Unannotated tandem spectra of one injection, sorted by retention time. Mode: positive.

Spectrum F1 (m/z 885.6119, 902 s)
[86.098, 8]
[259.206, 10]
[589.277, 8]
[629.341, 4]
[733.494, 5]
[749.934, 11]
[782.616, 14]
[783.624, 6]
[784.581, 12]
[817.058, 6]
[817.589, 19]
[818.606, 100]
[826.537, 5]
[844.605, 4]
[850.561, 4]
[854.546, 4]
[868.720, 7]
[885.608, 44]

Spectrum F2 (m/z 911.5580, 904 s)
[59.072, 19]
[250.998, 19]
[325.001, 95]
[591.293, 16]
[782.627, 27]
[784.517, 15]
[785.570, 16]
[808.576, 19]
[819.595, 18]
[834.588, 38]
[843.608, 100]
[844.591, 43]
[844.615, 33]
[847.065, 22]
[852.548, 15]
[861.056, 18]
[865.538, 41]
[865.575, 50]

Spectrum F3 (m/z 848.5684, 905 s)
[156.145, 4]
[184.071, 7]
[548.469, 5]
[549.472, 4]
[550.485, 4]
[574.489, 3]
[603.530, 3]
[722.548, 6]
[780.554, 20]
[781.615, 100]
[819.503, 3]

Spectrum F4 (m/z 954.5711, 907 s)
[74.095, 13]
[97.066, 8]
[229.157, 8]
[279.994, 10]
[325.001, 36]
[326.002, 15]
[640.489, 7]
[650.737, 6]
[662.425, 8]
[759.525, 12]
[818.600, 100]
[819.341, 6]
[819.599, 17]
[834.571, 7]
[834.597, 6]
[908.549, 9]
[909.562, 11]
[915.498, 8]

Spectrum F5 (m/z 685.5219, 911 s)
[41.039, 93]
[90.976, 55]
[239.171, 100]
[297.253, 63]
[315.266, 46]
[317.210, 47]
[337.275, 62]
[338.254, 38]
[339.276, 98]
[355.059, 37]
[411.350, 40]
[413.266, 75]
[429.085, 65]
[430.086, 88]
[617.498, 97]
[617.567, 38]
[649.629, 53]
[669.541, 72]

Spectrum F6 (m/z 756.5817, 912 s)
[184.072, 63]
[226.950, 34]
[336.165, 16]
[363.922, 9]
[389.883, 15]
[481.868, 57]
[483.403, 23]
[506.778, 35]
[562.300, 21]
[605.555, 21]
[615.579, 42]
[616.592, 32]
[625.735, 35]
[635.034, 6]
[697.520, 78]
[697.590, 5]
[738.611, 8]
[756.585, 100]

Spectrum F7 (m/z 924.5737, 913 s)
[86.095, 32]
[240.135, 38]
[463.662, 40]
[606.319, 14]
[624.487, 18]
[763.358, 21]
[807.612, 34]
[807.645, 23]
[810.598, 64]
[811.593, 51]
[833.636, 23]
[856.002, 30]
[857.582, 29]
[878.576, 82]
[881.449, 19]
[884.036, 36]
[892.530, 21]
[924.565, 100]

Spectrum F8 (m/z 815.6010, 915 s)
[125.000, 10]
[184.073, 74]
[185.077, 8]
[224.105, 9]
[504.341, 23]
[505.344, 19]
[506.356, 18]
[605.553, 20]
[606.551, 7]
[658.245, 9]
[759.530, 12]
[760.520, 8]
[788.613, 39]
[789.612, 14]
[797.649, 7]
[807.635, 9]
[810.588, 42]
[815.600, 100]

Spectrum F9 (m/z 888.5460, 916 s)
[181.052, 14]
[243.212, 11]
[361.656, 13]
[503.410, 12]
[504.343, 20]
[506.359, 20]
[516.036, 14]
[575.504, 16]
[597.487, 16]
[606.359, 24]
[715.433, 16]
[807.629, 23]
[811.608, 14]
[820.609, 26]
[842.572, 62]
[843.566, 19]
[853.731, 80]
[888.541, 100]

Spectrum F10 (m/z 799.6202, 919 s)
[124.998, 3]
[184.073, 100]
[185.078, 8]
[337.062, 3]
[627.539, 4]
[740.458, 3]
[751.523, 4]
[763.593, 6]
[788.615, 41]
[789.615, 14]

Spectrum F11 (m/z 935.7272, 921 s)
[85.099, 6]
[307.982, 7]
[313.272, 8]
[774.581, 7]
[795.632, 6]
[810.589, 10]
[811.585, 7]
[833.646, 100]
[834.654, 38]
[880.558, 7]
[885.594, 8]
[889.057, 9]
[890.097, 7]
[901.636, 23]
[901.712, 7]
[902.637, 14]
[903.564, 7]
[935.726, 92]

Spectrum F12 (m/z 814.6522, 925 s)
[184.073, 100]
[185.076, 9]
[186.077, 5]

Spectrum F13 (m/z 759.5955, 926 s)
[184.073, 100]
[185.076, 4]

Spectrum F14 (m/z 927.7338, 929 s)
[104.105, 7]
[325.001, 19]
[595.482, 3]
[621.472, 3]
[730.769, 2]
[791.677, 4]
[801.540, 5]
[835.665, 2]
[836.659, 2]
[837.601, 4]
[848.612, 2]
[859.604, 5]
[859.635, 3]
[859.898, 3]
[860.610, 47]
[881.587, 9]
[912.004, 3]
[927.733, 100]

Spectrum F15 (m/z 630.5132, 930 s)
[64.977, 13]
[73.067, 18]
[101.040, 18]
[158.964, 15]
[165.092, 11]
[201.160, 30]
[280.889, 22]
[358.215, 8]
[360.259, 6]
[401.257, 10]
[471.226, 17]
[494.282, 7]
[503.885, 3]
[570.809, 6]
[572.263, 12]
[598.840, 16]
[612.587, 20]
[630.514, 100]

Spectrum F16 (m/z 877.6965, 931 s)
[46.065, 3]
[81.070, 4]
[100.112, 3]
[218.920, 3]
[226.954, 4]
[301.210, 5]
[494.390, 4]
[596.464, 3]
[600.495, 6]
[750.555, 4]
[751.507, 4]
[752.554, 4]
[808.582, 3]
[809.582, 23]
[809.645, 17]
[810.596, 100]
[854.596, 4]

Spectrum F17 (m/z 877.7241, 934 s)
[165.126, 4]
[184.071, 5]
[206.052, 3]
[283.066, 5]
[546.776, 5]
[627.541, 5]
[631.561, 3]
[751.520, 4]
[807.624, 4]
[809.585, 40]
[809.641, 31]
[810.597, 64]
[810.660, 17]
[811.588, 4]
[819.558, 4]
[836.628, 4]
[870.431, 3]
[877.725, 100]

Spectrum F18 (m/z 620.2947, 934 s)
[261.959, 10]
[262.253, 32]
[264.268, 11]
[278.016, 15]
[280.264, 14]
[307.017, 10]
[308.031, 26]
[354.034, 27]
[451.374, 15]
[485.789, 8]
[517.251, 10]
[518.263, 29]
[520.282, 24]
[557.454, 10]
[564.270, 31]
[602.581, 12]
[603.577, 8]
[620.295, 100]

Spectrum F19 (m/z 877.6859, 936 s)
[100.108, 8]
[369.278, 13]
[604.541, 16]
[621.496, 11]
[622.478, 10]
[750.556, 8]
[751.521, 8]
[795.643, 9]
[796.627, 11]
[807.637, 8]
[809.584, 73]
[809.643, 48]
[810.596, 100]
[810.645, 50]
[819.538, 10]
[836.633, 15]
[854.086, 9]
[875.599, 9]

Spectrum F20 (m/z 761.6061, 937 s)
[100.112, 6]
[118.085, 8]
[123.116, 4]
[165.008, 4]
[184.074, 100]
[185.075, 12]
[226.948, 4]
[404.914, 4]

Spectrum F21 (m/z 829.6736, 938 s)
[120.967, 17]
[131.084, 24]
[146.984, 23]
[184.074, 100]
[422.877, 21]
[490.356, 20]
[534.368, 17]
[619.523, 13]
[653.544, 16]
[681.480, 22]
[762.507, 18]
[762.562, 13]
[771.453, 13]
[777.550, 29]
[795.633, 24]
[796.643, 17]
[821.643, 53]
[822.648, 41]

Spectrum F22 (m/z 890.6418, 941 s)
[46.065, 9]
[226.951, 6]
[227.952, 4]
[259.203, 5]
[294.918, 3]
[318.210, 4]
[719.743, 4]
[763.585, 9]
[807.635, 4]
[821.649, 5]
[822.651, 100]
[823.653, 13]
[852.244, 3]

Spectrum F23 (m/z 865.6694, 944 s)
[85.099, 19]
[131.085, 13]
[184.073, 100]
[185.077, 15]
[200.956, 18]
[226.946, 21]
[283.261, 20]
[461.187, 15]
[591.045, 11]
[592.502, 16]
[654.105, 13]
[737.790, 13]
[765.727, 14]
[797.536, 8]
[797.643, 52]
[798.589, 27]
[831.517, 7]
[836.611, 10]

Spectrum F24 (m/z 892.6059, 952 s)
[554.245, 8]
[577.511, 8]
[589.472, 5]
[600.499, 3]
[678.122, 5]
[694.345, 5]
[756.547, 7]
[821.643, 8]
[822.641, 10]
[824.612, 100]
[824.654, 58]
[825.601, 20]
[825.665, 4]
[840.468, 7]
[860.100, 5]
[861.413, 5]
[876.690, 5]
[892.608, 21]

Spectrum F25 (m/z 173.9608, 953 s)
[51.939, 20]
[52.947, 12]
[58.067, 13]
[59.931, 12]
[67.932, 16]
[68.964, 19]
[81.951, 43]
[96.938, 100]
[97.944, 7]
[100.954, 9]
[126.950, 15]
[128.049, 22]
[129.101, 36]
[130.031, 7]
[141.934, 17]

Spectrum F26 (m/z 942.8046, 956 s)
[45.046, 7]
[46.066, 100]
[186.993, 8]
[226.952, 6]
[261.221, 10]
[317.246, 7]
[321.237, 7]
[549.490, 9]
[581.544, 7]
[597.487, 12]
[657.193, 7]
[658.507, 8]
[738.762, 7]
[879.741, 30]
[880.731, 9]
[896.588, 9]
[925.792, 6]
[942.805, 54]

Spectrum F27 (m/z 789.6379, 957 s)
[43.054, 4]
[47.069, 5]
[98.983, 5]
[184.073, 100]
[185.075, 31]
[186.076, 10]
[253.190, 4]
[287.184, 3]
[483.779, 3]
[490.304, 5]
[491.407, 12]
[493.425, 16]
[495.428, 6]
[523.340, 4]
[545.455, 8]
[573.494, 8]
[601.507, 6]

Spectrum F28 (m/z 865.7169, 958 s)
[216.180, 4]
[293.219, 3]
[451.338, 3]
[520.447, 5]
[578.511, 4]
[585.476, 5]
[591.500, 3]
[603.527, 4]
[605.527, 4]
[643.523, 8]
[755.696, 6]
[797.624, 10]
[798.630, 4]
[806.573, 5]
[830.605, 3]
[848.677, 5]
[849.542, 4]
[865.719, 100]

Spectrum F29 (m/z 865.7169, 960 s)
[60.083, 7]
[113.096, 4]
[184.072, 11]
[361.163, 5]
[449.189, 4]
[575.507, 3]
[585.476, 3]
[605.533, 5]
[661.829, 3]
[738.563, 4]
[777.568, 3]
[797.625, 52]
[798.058, 3]
[798.619, 3]
[811.658, 4]
[831.622, 5]
[856.826, 3]
[865.719, 100]

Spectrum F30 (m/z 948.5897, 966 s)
[575.499, 18]
[598.250, 12]
[665.348, 14]
[744.844, 15]
[809.647, 100]
[810.631, 16]
[812.613, 16]
[812.647, 22]
[820.594, 24]
[868.068, 14]
[868.597, 14]
[879.057, 9]
[886.436, 11]
[902.535, 13]
[902.578, 36]
[903.593, 10]
[926.037, 13]
[931.124, 13]

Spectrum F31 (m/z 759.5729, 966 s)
[71.073, 10]
[87.100, 14]
[111.118, 4]
[184.073, 100]
[185.072, 13]
[207.026, 9]
[226.955, 6]
[281.048, 7]
[326.956, 3]
[371.103, 7]
[430.093, 4]
[497.344, 3]
[503.091, 4]
[504.110, 4]
[626.574, 5]
[691.023, 5]
[743.257, 4]
[759.575, 47]

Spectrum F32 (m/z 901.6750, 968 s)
[86.096, 72]
[206.053, 53]
[365.247, 69]
[726.588, 25]
[790.600, 32]
[809.637, 29]
[810.652, 58]
[833.643, 30]
[834.591, 69]
[835.664, 38]
[839.127, 63]
[848.648, 27]
[855.059, 39]
[855.608, 36]
[856.104, 57]
[869.094, 100]
[882.465, 27]
[884.774, 34]

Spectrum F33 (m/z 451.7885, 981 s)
[64.977, 49]
[90.977, 36]
[172.862, 26]
[172.882, 33]
[218.861, 8]
[220.164, 21]
[248.001, 14]
[259.865, 29]
[294.889, 19]
[310.788, 15]
[316.795, 100]
[361.763, 12]
[361.793, 86]
[362.795, 14]
[401.826, 18]
[402.286, 9]
[406.791, 53]
[407.791, 28]

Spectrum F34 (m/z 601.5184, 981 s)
[64.976, 82]
[65.006, 4]
[86.978, 10]
[89.005, 46]
[90.976, 67]
[115.958, 78]
[178.115, 100]
[265.246, 43]
[287.263, 49]
[313.043, 18]
[407.871, 27]
[465.747, 18]
[501.795, 13]
[508.179, 8]
[533.791, 56]

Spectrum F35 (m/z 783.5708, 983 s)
[86.060, 9]
[184.072, 65]
[226.948, 6]
[301.015, 5]
[384.239, 6]
[410.150, 5]
[421.215, 10]
[469.349, 13]
[581.930, 6]
[600.513, 8]
[645.593, 10]
[669.861, 8]
[720.700, 8]
[724.484, 10]
[740.548, 6]
[771.947, 10]
[772.974, 15]
[783.570, 100]

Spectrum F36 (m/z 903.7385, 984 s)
[627.532, 3]
[776.589, 4]
[835.664, 100]
[836.667, 22]
[903.739, 83]

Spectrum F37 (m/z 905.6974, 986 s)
[86.096, 6]
[95.083, 4]
[561.491, 8]
[627.530, 5]
[628.537, 34]
[629.544, 12]
[632.486, 5]
[633.809, 10]
[654.593, 4]
[777.589, 4]
[778.598, 9]
[809.651, 5]
[813.562, 7]
[835.654, 21]
[837.668, 100]
[838.628, 62]
[852.708, 3]
[859.107, 4]

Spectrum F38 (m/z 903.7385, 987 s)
[627.531, 3]
[776.591, 6]
[835.663, 100]
[836.667, 27]
[903.737, 67]

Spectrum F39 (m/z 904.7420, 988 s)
[627.531, 9]
[628.532, 4]
[653.598, 4]
[777.592, 10]
[835.662, 6]
[836.666, 100]
[837.668, 22]
[904.741, 82]

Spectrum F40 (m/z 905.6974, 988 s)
[86.096, 4]
[146.981, 4]
[606.474, 6]
[628.539, 10]
[767.072, 3]
[778.591, 5]
[835.656, 6]
[836.670, 10]
[837.672, 100]
[838.634, 30]
[873.406, 5]

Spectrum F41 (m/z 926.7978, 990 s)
[46.065, 100]
[90.977, 14]
[184.076, 8]
[185.124, 4]
[322.999, 7]
[324.997, 6]
[325.998, 5]
[502.336, 6]
[575.496, 4]
[715.637, 3]
[832.819, 3]
[835.668, 6]
[838.632, 5]
[882.647, 3]
[891.704, 7]
[893.108, 4]
[926.805, 21]

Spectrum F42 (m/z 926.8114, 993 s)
[46.065, 100]
[47.068, 4]
[72.079, 5]
[201.009, 4]
[326.004, 4]
[521.309, 5]
[613.477, 4]
[780.549, 4]
[808.565, 4]
[835.661, 4]
[838.421, 4]
[858.604, 10]
[869.164, 8]
[871.590, 4]
[895.617, 6]
[902.048, 7]
[918.574, 7]
[926.804, 16]

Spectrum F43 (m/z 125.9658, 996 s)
[43.031, 34]
[49.945, 21]
[50.953, 17]
[51.939, 4]
[55.935, 96]
[55.963, 4]
[65.941, 42]
[67.934, 34]
[68.939, 25]
[84.936, 100]
[84.958, 64]
[97.931, 48]
[98.096, 32]

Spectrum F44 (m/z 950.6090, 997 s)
[46.065, 80]
[158.966, 89]
[226.950, 33]
[440.813, 75]
[489.348, 81]
[493.374, 24]
[623.848, 30]
[748.415, 25]
[782.685, 26]
[835.671, 76]
[840.643, 35]
[866.707, 46]
[897.645, 38]
[897.733, 39]
[904.575, 42]
[905.571, 100]
[939.573, 34]
[942.876, 27]

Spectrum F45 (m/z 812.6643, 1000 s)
[184.073, 100]
[812.664, 19]

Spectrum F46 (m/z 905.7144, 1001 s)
[100.110, 5]
[226.957, 7]
[265.255, 10]
[428.899, 12]
[570.461, 9]
[602.525, 10]
[628.539, 29]
[629.535, 10]
[748.616, 4]
[751.828, 9]
[778.583, 12]
[835.669, 6]
[836.679, 6]
[837.674, 100]
[838.621, 16]
[838.672, 26]
[849.099, 7]
[883.655, 9]

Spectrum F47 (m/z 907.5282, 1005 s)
[79.053, 9]
[81.070, 50]
[262.224, 11]
[288.975, 17]
[294.936, 16]
[324.997, 23]
[430.910, 16]
[431.908, 41]
[479.369, 10]
[562.432, 9]
[603.522, 30]
[616.502, 16]
[779.101, 7]
[827.828, 16]
[839.684, 42]
[868.520, 15]
[898.667, 12]
[907.520, 100]

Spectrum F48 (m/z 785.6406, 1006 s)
[149.135, 7]
[161.132, 8]
[184.073, 100]
[235.988, 7]
[370.349, 12]
[398.160, 10]
[463.920, 5]
[489.382, 9]
[497.824, 9]
[501.830, 11]
[502.392, 6]
[503.348, 5]
[524.369, 5]
[629.789, 6]
[650.747, 5]
[754.497, 5]
[767.637, 5]
[785.648, 24]

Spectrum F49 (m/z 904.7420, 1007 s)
[55.054, 1]
[117.088, 1]
[181.080, 1]
[582.776, 1]
[624.457, 1]
[627.533, 3]
[628.534, 1]
[631.499, 1]
[653.590, 1]
[768.309, 1]
[769.471, 1]
[777.591, 1]
[835.658, 1]
[836.663, 11]
[837.681, 13]
[858.621, 1]
[886.595, 1]
[904.743, 100]

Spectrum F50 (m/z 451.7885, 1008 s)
[71.086, 47]
[156.012, 21]
[184.070, 13]
[201.963, 21]
[203.143, 16]
[265.138, 23]
[271.800, 77]
[272.809, 26]
[287.788, 12]
[316.795, 100]
[317.794, 24]
[317.912, 55]
[355.815, 49]
[361.791, 85]
[377.782, 38]
[406.787, 63]
[407.801, 26]
[419.257, 45]

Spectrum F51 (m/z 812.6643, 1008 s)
[86.095, 4]
[90.978, 3]
[184.074, 100]
[226.951, 4]
[753.600, 5]
[795.683, 6]

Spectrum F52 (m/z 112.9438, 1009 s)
[55.934, 42]
[56.943, 11]
[57.936, 100]
[67.933, 7]
[68.998, 27]
[71.930, 69]
[72.937, 76]
[78.042, 12]
[84.944, 11]

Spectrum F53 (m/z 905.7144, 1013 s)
[86.099, 18]
[100.115, 12]
[335.294, 8]
[570.887, 10]
[577.512, 7]
[621.381, 8]
[621.905, 11]
[628.542, 16]
[628.565, 13]
[778.599, 7]
[791.644, 11]
[824.668, 20]
[837.676, 100]
[838.460, 10]
[838.676, 39]
[848.658, 12]
[859.487, 9]
[859.608, 14]

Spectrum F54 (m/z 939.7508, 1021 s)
[45.044, 38]
[46.066, 55]
[59.059, 12]
[315.189, 13]
[578.030, 12]
[602.527, 48]
[617.043, 15]
[714.772, 14]
[803.931, 19]
[820.652, 24]
[872.640, 25]
[889.582, 15]
[891.715, 32]
[892.706, 12]
[904.748, 66]
[907.516, 19]
[907.580, 19]
[939.738, 100]

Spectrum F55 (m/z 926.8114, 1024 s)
[46.066, 100]
[926.811, 7]

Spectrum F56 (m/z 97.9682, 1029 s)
[55.019, 71]
[55.935, 76]
[56.943, 100]
[79.053, 47]

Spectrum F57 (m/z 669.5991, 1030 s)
[46.066, 100]
[47.069, 11]
[64.976, 20]
[163.111, 6]
[200.941, 13]
[278.893, 10]
[288.916, 4]
[301.215, 13]
[329.984, 5]
[555.765, 3]
[573.771, 5]
[593.387, 7]
[608.241, 16]
[621.092, 11]
[638.309, 11]

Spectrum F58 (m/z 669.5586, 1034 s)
[46.064, 3]
[83.006, 1]
[90.973, 2]
[113.057, 2]
[184.074, 29]
[283.262, 4]
[301.215, 4]
[309.868, 8]
[331.746, 15]
[397.373, 9]
[415.048, 1]
[419.823, 6]
[491.826, 13]
[638.295, 11]
[669.557, 100]

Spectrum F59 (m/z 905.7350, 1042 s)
[442.235, 2]
[566.876, 4]
[585.399, 2]
[627.525, 5]
[628.535, 6]
[629.547, 4]
[778.602, 4]
[837.680, 56]
[838.677, 13]
[887.679, 2]
[905.742, 100]

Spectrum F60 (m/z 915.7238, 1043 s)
[259.204, 49]
[338.234, 36]
[430.908, 36]
[574.806, 21]
[597.500, 62]
[616.496, 69]
[617.373, 46]
[668.519, 73]
[780.556, 36]
[802.097, 18]
[806.690, 30]
[837.664, 40]
[848.631, 78]
[856.562, 39]
[856.597, 23]
[867.116, 21]
[898.538, 24]
[898.745, 100]

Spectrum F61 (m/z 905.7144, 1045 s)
[184.073, 3]
[226.949, 4]
[547.014, 5]
[550.426, 3]
[600.508, 5]
[601.503, 5]
[627.530, 5]
[628.535, 20]
[629.555, 16]
[702.850, 4]
[778.591, 8]
[779.590, 7]
[810.596, 6]
[837.675, 100]
[838.430, 4]
[838.680, 38]
[846.637, 5]
[870.707, 6]

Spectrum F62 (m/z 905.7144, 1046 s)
[74.059, 9]
[88.111, 4]
[184.074, 5]
[226.953, 5]
[283.018, 3]
[430.911, 5]
[602.519, 3]
[628.522, 8]
[629.543, 5]
[778.592, 8]
[837.601, 4]
[837.676, 100]
[838.681, 27]
[839.082, 4]

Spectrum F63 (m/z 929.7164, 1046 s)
[300.994, 57]
[324.995, 100]
[551.494, 65]
[556.446, 30]
[599.477, 38]
[613.479, 76]
[615.494, 50]
[653.543, 31]
[744.074, 20]
[784.405, 25]
[829.818, 58]
[837.714, 28]
[860.719, 35]
[861.548, 39]
[874.850, 27]
[876.702, 70]
[897.735, 55]
[913.674, 27]

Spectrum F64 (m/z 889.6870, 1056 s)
[46.065, 52]
[261.219, 60]
[302.218, 12]
[575.515, 24]
[577.531, 11]
[599.497, 30]
[616.921, 16]
[629.544, 86]
[629.709, 22]
[764.541, 11]
[793.967, 10]
[822.066, 11]
[837.679, 34]
[838.691, 22]
[855.647, 12]
[855.748, 13]
[880.056, 10]
[889.677, 100]

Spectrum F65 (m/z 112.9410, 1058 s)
[41.040, 35]
[55.934, 6]
[57.936, 42]
[68.984, 10]
[70.943, 16]
[71.930, 100]
[72.936, 8]
[84.934, 5]

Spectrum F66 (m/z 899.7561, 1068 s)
[46.066, 100]
[47.068, 12]
[67.054, 9]
[93.069, 5]
[157.088, 9]
[226.950, 9]
[304.028, 7]
[418.305, 6]
[600.499, 20]
[602.525, 17]
[716.600, 9]
[747.652, 5]
[831.566, 5]
[832.576, 13]
[840.582, 10]
[854.663, 6]
[868.563, 5]
[882.746, 9]

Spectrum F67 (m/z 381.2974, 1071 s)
[69.067, 22]
[73.040, 25]
[90.976, 100]
[159.114, 31]
[163.151, 23]
[190.897, 30]
[202.808, 41]
[207.885, 22]
[245.109, 14]
[289.777, 16]
[311.311, 5]
[349.162, 9]
[361.009, 6]

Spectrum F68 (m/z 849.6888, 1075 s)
[46.067, 99]
[47.063, 29]
[158.962, 24]
[187.225, 23]
[442.858, 13]
[550.488, 6]
[574.479, 6]
[645.790, 13]
[651.856, 10]
[691.769, 7]
[713.748, 7]
[764.670, 7]
[781.553, 41]
[782.552, 66]
[790.589, 6]
[818.456, 7]
[829.971, 13]
[849.686, 100]

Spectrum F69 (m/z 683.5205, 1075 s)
[46.067, 60]
[64.977, 69]
[284.178, 52]
[341.014, 13]
[355.067, 23]
[369.344, 29]
[378.278, 54]
[400.974, 18]
[407.317, 45]
[429.085, 100]
[479.107, 25]
[534.891, 13]
[546.823, 20]
[575.490, 15]
[578.570, 12]
[607.806, 22]
[651.436, 32]
[683.515, 91]

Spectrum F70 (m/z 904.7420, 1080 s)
[46.065, 3]
[184.071, 2]
[185.129, 4]
[295.228, 6]
[341.299, 3]
[481.392, 2]
[565.304, 3]
[577.509, 3]
[578.514, 2]
[605.470, 4]
[620.788, 2]
[627.533, 13]
[628.528, 8]
[631.494, 6]
[836.649, 3]
[837.680, 30]
[887.503, 2]
[904.741, 100]

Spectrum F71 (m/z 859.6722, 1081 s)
[46.066, 100]
[150.135, 52]
[176.817, 11]
[226.953, 56]
[278.072, 18]
[441.292, 21]
[451.373, 21]
[451.410, 13]
[548.477, 31]
[570.469, 18]
[586.804, 31]
[614.811, 33]
[655.893, 26]
[719.769, 31]
[791.561, 30]
[830.010, 31]
[841.564, 33]
[854.517, 19]

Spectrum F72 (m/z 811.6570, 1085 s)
[86.060, 100]
[184.072, 51]
[216.920, 17]
[430.891, 34]
[475.364, 85]
[475.422, 9]
[524.472, 34]
[594.555, 46]
[594.628, 12]
[599.492, 17]
[607.739, 76]
[612.255, 21]
[628.518, 57]
[676.717, 12]
[740.124, 23]
[744.140, 68]
[752.569, 20]
[762.623, 94]

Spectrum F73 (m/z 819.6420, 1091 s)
[226.946, 32]
[519.422, 27]
[521.455, 92]
[522.460, 29]
[523.474, 27]
[524.465, 21]
[545.444, 20]
[547.470, 100]
[549.471, 21]
[549.494, 15]
[575.497, 38]
[577.511, 21]
[616.755, 15]
[647.003, 28]
[710.846, 21]
[727.768, 25]
[760.537, 21]
[803.564, 30]

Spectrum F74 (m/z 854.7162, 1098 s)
[184.073, 40]
[226.946, 4]
[447.899, 2]
[514.889, 1]
[543.443, 4]
[557.799, 5]
[571.457, 1]
[573.474, 6]
[583.826, 6]
[587.464, 2]
[650.845, 4]
[763.581, 6]
[794.617, 3]
[795.634, 3]
[806.567, 3]
[854.714, 100]

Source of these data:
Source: Homo sapiens
Instrument: 6545 Q-TOF LC/MS
This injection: method: reversed-phase LC; dose: 5 uL injection
Dataset: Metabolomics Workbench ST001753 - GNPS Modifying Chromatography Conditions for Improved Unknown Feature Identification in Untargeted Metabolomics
